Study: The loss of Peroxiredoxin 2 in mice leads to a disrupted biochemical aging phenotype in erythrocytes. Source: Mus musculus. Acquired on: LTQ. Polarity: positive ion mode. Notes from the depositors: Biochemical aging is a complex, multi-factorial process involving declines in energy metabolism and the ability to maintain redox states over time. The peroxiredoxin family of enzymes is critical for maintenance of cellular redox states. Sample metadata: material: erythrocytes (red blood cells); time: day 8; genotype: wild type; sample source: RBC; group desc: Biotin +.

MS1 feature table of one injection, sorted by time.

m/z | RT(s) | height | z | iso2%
468.6 | 39 | 3.3e4 | - | -
213.1 | 39 | 2.8e4 | - | -
588.5 | 39 | 2.6e4 | - | -
400.9 | 39 | 2.6e4 | - | -
484.7 | 39 | 2.3e4 | - | -
136.3 | 39 | 2.3e4 | - | -
536.6 | 39 | 2.2e4 | - | -
500.7 | 39 | 2.0e4 | 1 | -
161.1 | 39 | 1.9e4 | - | -
317.0 | 39 | 1.7e4 | - | -
304.1 | 39 | 1.5e4 | - | -
520.6 | 39 | 1.3e4 | - | -
688.6 | 39 | 1.3e4 | 1 | -
639.7 | 39 | 1.3e4 | - | -
568.7 | 39 | 1.2e4 | - | -
229.1 | 39 | 1.2e4 | - | -
590.0 | 39 | 1.2e4 | - | -
347.1 | 39 | 1.1e4 | - | -
233.1 | 39 | 1.1e4 | - | -
743.2 | 39 | 1.1e4 | - | -
504.8 | 39 | 1.1e4 | - | -
384.9 | 39 | 1.1e4 | - | -
680.5 | 39 | 1.0e4 | - | -
301.2 | 39 | 1.0e4 | - | -
252.2 | 39 | 1.0e4 | - | -
596.8 | 39 | 1.0e4 | - | -
335.1 | 39 | 9.6e3 | - | -
591.4 | 39 | 9.1e3 | - | -
840.5 | 39 | 8.8e3 | - | -
550.5 | 39 | 8.8e3 | - | -
265.1 | 39 | 8.8e3 | - | -
704.8 | 39 | 8.5e3 | - | -
557.6 | 39 | 8.2e3 | - | -
505.7 | 39 | 8.1e3 | - | -
738.6 | 39 | 7.9e3 | - | -
658.7 | 39 | 7.7e3 | - | -
511.8 | 39 | 7.2e3 | - | -
538.7 | 39 | 7.0e3 | - | -
601.7 | 39 | 7.0e3 | - | -
399.1 | 39 | 6.0e4 | - | -
164.0 | 39 | 4.6e4 | - | -
203.1 | 39 | 3.8e4 | - | -
128.1 | 39 | 3.8e4 | - | -
156.2 | 39 | 3.6e4 | - | -
279.0 | 39 | 3.6e4 | - | -
256.9 | 39 | 2.8e4 | - | -
263.1 | 39 | 2.5e4 | - | -
165.1 | 39 | 2.1e4 | - | -
346.3 | 39 | 2.0e4 | - | -
372.0 | 39 | 1.4e4 | - | -
414.8 | 39 | 1.4e4 | - | -
249.0 | 39 | 1.3e4 | - | -
440.8 | 39 | 1.3e4 | - | -
306.1 | 39 | 1.2e4 | - | -
321.0 | 39 | 1.2e4 | - | -
424.8 | 39 | 1.1e4 | - | -
297.0 | 39 | 1.1e4 | - | -
444.8 | 39 | 1.1e4 | - | -
289.0 | 39 | 1.0e4 | - | -
138.5 | 39 | 1.0e4 | - | -
419.5 | 39 | 1.0e4 | - | -
528.6 | 39 | 9.9e3 | - | -
292.0 | 39 | 9.8e3 | - | -
112.1 | 39 | 9.6e3 | - | -
270.1 | 39 | 9.1e3 | - | -
513.7 | 39 | 8.9e3 | - | -
272.0 | 39 | 8.8e3 | - | -
465.7 | 39 | 8.6e3 | - | -
522.6 | 39 | 8.5e3 | - | -
381.6 | 39 | 8.4e3 | - | -
352.1 | 39 | 8.0e3 | - | -
592.8 | 39 | 7.7e3 | - | -
429.7 | 39 | 7.3e3 | - | -
524.0 | 39 | 7.2e3 | - | -
481.8 | 39 | 6.9e3 | - | -
134.1 | 40 | 5.9e4 | - | -
293.0 | 40 | 2.1e4 | - | -
223.1 | 40 | 1.7e4 | - | -
330.0 | 40 | 1.6e4 | - | -
215.1 | 40 | 1.5e4 | - | -
142.2 | 40 | 1.2e4 | - | -
402.9 | 40 | 1.1e4 | - | -
391.9 | 40 | 1.0e4 | - | -
271.1 | 40 | 9.7e3 | - | -
408.9 | 40 | 9.4e3 | - | -
266.3 | 40 | 9.2e3 | - | -
331.0 | 40 | 8.8e3 | - | -
386.9 | 40 | 8.5e3 | - | -
261.9 | 40 | 8.1e3 | - | -
240.2 | 40 | 7.7e3 | - | -
336.2 | 40 | 7.0e3 | - | -
126.1 | 40 | 6.1e4 | - | -
309.1 | 40 | 3.8e4 | - | -
216.1 | 40 | 3.5e4 | - | -
197.1 | 40 | 3.2e4 | - | -
307.9 | 40 | 2.4e4 | - | -
212.2 | 40 | 1.7e4 | - | -
184.2 | 40 | 1.7e4 | - | -
224.1 | 40 | 1.5e4 | - | -
443.7 | 40 | 1.3e4 | - | -
